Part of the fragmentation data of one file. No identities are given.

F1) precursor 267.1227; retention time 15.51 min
103.955  5, 105.070  90,
106.073  8, 119.049  6,
121.051  48, 121.065  38,
147.065  11, 249.112  6,
256.264  13, 267.123  100

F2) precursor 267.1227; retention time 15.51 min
55.054  15, 57.033  59,
61.028  33, 69.033  63,
81.070  15, 83.049  19,
85.028  20, 93.070  85,
119.049  26, 121.065  100

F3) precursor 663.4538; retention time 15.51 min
57.069  11, 439.202  32,
495.266  100, 496.269  32,
497.278  11, 551.327  46,
552.332  29, 553.333  11,
607.389  19, 649.307  11

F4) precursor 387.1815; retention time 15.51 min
57.033  5, 69.033  15,
77.038  5, 83.049  5,
85.028  4, 93.070  16,
105.070  100, 106.073  12,
119.049  5, 121.065  23

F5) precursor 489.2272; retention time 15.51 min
105.070  100, 106.073  11,
119.049  16, 149.023  17,
193.050  12, 341.066  13,
385.091  9, 429.117  13,
473.143  16, 474.149  10

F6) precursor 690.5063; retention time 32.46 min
55.054  34, 57.070  100,
67.054  48, 69.070  81,
71.085  80, 81.069  59,
83.085  49, 95.086  73,
109.101  44, 280.263  33

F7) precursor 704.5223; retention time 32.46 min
57.069  12, 71.085  13,
97.101  19, 155.070  11,
325.271  12, 563.502  100,
563.544  8, 564.506  46,
565.513  9, 645.219  10

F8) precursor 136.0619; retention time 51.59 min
103.955  29, 105.954  13,
113.107  3, 118.086  35,
121.051  100, 121.074  4,
122.054  5, 130.159  4,
136.062  22

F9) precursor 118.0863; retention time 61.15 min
102.092  1, 103.955  8,
104.107  1, 105.954  3,
112.061  1, 113.107  1,
118.086  100

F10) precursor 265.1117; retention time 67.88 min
103.956  25, 105.954  8,
116.071  59, 118.086  73,
121.051  100, 122.054  8,
122.071  35, 143.033  9,
150.113  35, 265.112  29

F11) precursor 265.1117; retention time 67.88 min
57.070  8, 97.100  7,
98.983  7, 114.034  5,
122.071  100, 122.078  16,
123.073  9, 144.049  15,
156.090  10, 227.994  5

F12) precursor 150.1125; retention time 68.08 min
103.955  24, 105.954  11,
113.107  9, 116.071  70,
118.086  72, 121.051  100,
122.071  33, 143.033  9,
144.048  9, 150.113  45

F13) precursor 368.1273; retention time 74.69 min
87.026  20, 106.065  84,
128.053  34, 147.093  40,
151.086  20, 160.043  100,
174.057  47, 175.086  43,
189.069  82, 307.111  31

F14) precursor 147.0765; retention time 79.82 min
101.071  7, 102.055  8,
103.955  8, 118.086  30,
121.051  100, 121.075  4,
122.055  6, 130.050  71,
147.077  35

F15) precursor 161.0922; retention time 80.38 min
58.995  100, 79.053  27,
82.064  25, 86.991  36,
90.057  20, 116.014  33,
116.023  14, 120.047  10,
145.076  29
